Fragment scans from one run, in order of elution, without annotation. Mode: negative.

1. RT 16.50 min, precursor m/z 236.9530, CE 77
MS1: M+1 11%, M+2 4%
m/z: 76.9700; intensity: 38 / m/z: 99.9258; intensity: 353 / m/z: 100.9336; intensity: 42 / m/z: 116.9287; intensity: 999 / m/z: 134.1612; intensity: 34 /
m/z: 177.7903; intensity: 34

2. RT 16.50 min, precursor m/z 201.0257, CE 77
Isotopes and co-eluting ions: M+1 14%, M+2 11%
m/z: 48.6272; intensity: 48 / m/z: 59.0139; intensity: 999 / m/z: 110.3882; intensity: 50 / m/z: 156.9986; intensity: 52 / m/z: 201.0273; intensity: 85

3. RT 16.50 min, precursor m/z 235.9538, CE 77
m/z: 52.9502; intensity: 615 / m/z: 56.9674; intensity: 775 / m/z: 59.0142; intensity: 999 / m/z: 61.9302; intensity: 676 / m/z: 70.9733; intensity: 604 /
m/z: 82.0316; intensity: 609 / m/z: 82.1172; intensity: 631 / m/z: 83.9224; intensity: 750 / m/z: 93.9832; intensity: 598 / m/z: 101.0265; intensity: 631 /
m/z: 104.0108; intensity: 720 / m/z: 107.9654; intensity: 705 / m/z: 109.0404; intensity: 565 / m/z: 117.9736; intensity: 719 / m/z: 118.0699; intensity: 672 /
m/z: 123.9591; intensity: 739 / m/z: 134.0677; intensity: 821 / m/z: 139.9636; intensity: 681 / m/z: 146.0665; intensity: 633 / m/z: 153.0880; intensity: 769 /
m/z: 153.8329; intensity: 603 / m/z: 158.8936; intensity: 586 / m/z: 165.9401; intensity: 596 / m/z: 168.9815; intensity: 826 / m/z: 172.9414; intensity: 732 /
m/z: 182.8913; intensity: 651 / m/z: 189.1225; intensity: 607 / m/z: 192.1618; intensity: 616 / m/z: 210.8370; intensity: 650 / m/z: 213.7935; intensity: 602 /
m/z: 218.0957; intensity: 680 / m/z: 227.0796; intensity: 627 / m/z: 230.9650; intensity: 815

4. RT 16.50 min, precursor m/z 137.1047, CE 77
m/z: 94.9809; intensity: 173 / m/z: 119.0166; intensity: 118 / m/z: 137.1048; intensity: 999

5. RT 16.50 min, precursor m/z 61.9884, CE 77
m/z: 45.9935; intensity: 64 / m/z: 61.9885; intensity: 999

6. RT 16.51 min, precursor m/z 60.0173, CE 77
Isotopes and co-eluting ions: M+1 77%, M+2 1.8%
m/z: 60.0173; intensity: 999

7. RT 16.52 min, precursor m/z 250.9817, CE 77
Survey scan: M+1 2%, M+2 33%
m/z: 51.0044; intensity: 923 / m/z: 70.2095; intensity: 880 / m/z: 124.4171; intensity: 999

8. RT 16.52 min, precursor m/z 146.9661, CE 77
m/z: 61.9884; intensity: 999 / m/z: 70.0084; intensity: 48 / m/z: 81.0348; intensity: 48

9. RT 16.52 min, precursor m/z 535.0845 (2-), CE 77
m/z: 206.5782; intensity: 999 / m/z: 291.9237; intensity: 871 / m/z: 600.3623; intensity: 908 / m/z: 1001.5718; intensity: 860

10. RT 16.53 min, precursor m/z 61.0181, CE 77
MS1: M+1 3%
m/z: 60.9932; intensity: 11 / m/z: 61.0182; intensity: 999

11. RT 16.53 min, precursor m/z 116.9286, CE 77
m/z: 73.0295; intensity: 62 / m/z: 99.9259; intensity: 350 / m/z: 116.9287; intensity: 999

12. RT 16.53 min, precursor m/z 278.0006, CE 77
m/z: 61.9882; intensity: 999 / m/z: 85.6521; intensity: 777 / m/z: 152.6550; intensity: 831 / m/z: 240.2110; intensity: 781

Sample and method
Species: Escherichia coli
Acquired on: Thermo Orbitrap Exploris 240
Sample: time: 2 h; treatment: untreated growth control; material: bacterial cell pellet; strain: clinical isolate; timepoint: 2h
Project: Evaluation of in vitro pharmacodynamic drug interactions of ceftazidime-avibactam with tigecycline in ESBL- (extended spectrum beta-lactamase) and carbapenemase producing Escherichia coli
